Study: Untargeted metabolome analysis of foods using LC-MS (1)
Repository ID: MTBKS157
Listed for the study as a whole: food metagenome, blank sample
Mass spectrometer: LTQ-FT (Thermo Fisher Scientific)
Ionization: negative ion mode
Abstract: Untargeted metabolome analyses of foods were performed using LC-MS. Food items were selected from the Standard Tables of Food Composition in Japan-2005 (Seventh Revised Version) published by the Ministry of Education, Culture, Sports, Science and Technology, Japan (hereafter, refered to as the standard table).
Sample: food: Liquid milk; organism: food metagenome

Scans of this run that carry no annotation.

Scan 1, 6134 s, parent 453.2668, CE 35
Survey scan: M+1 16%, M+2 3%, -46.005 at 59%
strong (>30%): 407.335 408.366
medium (5-30%): 435.153 436.173
weak (<5%): 200.902

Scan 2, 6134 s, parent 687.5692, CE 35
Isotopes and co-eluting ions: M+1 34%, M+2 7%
strong (>30%): 641.794
weak (<5%): 643.950

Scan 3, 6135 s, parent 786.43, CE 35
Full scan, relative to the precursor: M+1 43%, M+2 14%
strong (>30%): 454.161 456.239
medium (5-30%): 441.388 455.201 748.546 749.572 750.591

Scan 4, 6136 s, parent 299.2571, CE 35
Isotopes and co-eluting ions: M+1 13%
strong (>30%): 253.321
medium (5-30%): 227.262 263.255
weak (<5%): 142.929 237.195 241.108 254.216

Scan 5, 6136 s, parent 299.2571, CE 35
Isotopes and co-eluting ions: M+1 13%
strong (>30%): 239.244 256.303 282.215 284.131
medium (5-30%): 134.971 159.151 167.943 257.065 263.247
weak (<5%): 92.911 199.119 214.060

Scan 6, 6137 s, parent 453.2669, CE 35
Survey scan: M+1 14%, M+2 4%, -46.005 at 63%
strong (>30%): 407.357 408.353
medium (5-30%): 435.324
weak (<5%): 436.288

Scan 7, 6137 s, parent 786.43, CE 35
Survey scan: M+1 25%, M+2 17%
strong (>30%): 456.292
medium (5-30%): 454.175 455.238 748.629 749.697 750.654
weak (<5%): 439.232

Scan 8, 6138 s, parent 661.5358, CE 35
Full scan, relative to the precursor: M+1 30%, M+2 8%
strong (>30%): 615.630 616.914 617.848 625.488 643.454 645.123 646.198
medium (5-30%): 337.339 339.272 347.413 349.203 404.262 405.395 406.933 445.246 513.134 561.553 609.181 614.812 623.736 626.281 644.101

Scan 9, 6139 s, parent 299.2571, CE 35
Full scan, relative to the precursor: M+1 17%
strong (>30%): 281.295
medium (5-30%): 111.134 183.157 185.000 239.251 241.129 255.225 256.971 263.311 267.174 283.129

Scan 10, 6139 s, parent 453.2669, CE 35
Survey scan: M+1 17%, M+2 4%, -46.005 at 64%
strong (>30%): 407.331
weak (<5%): 435.272

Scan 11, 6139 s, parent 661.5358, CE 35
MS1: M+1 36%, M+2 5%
strong (>30%): 407.215 575.580 617.507 625.465 633.374 643.678 644.874
medium (5-30%): 311.371 420.279 430.384 453.300 461.077 464.108 567.240 570.656 578.526 589.719 603.704 607.277 615.219 618.239 626.485

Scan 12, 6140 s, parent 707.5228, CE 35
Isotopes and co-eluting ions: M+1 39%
strong (>30%): 299.297 654.449 689.700
medium (5-30%): 247.220 300.329 453.702 606.144 610.417 631.337 633.678 647.879 649.966 660.063 663.736 664.516 665.280 669.773 673.635 681.405 686.303 691.227 693.458
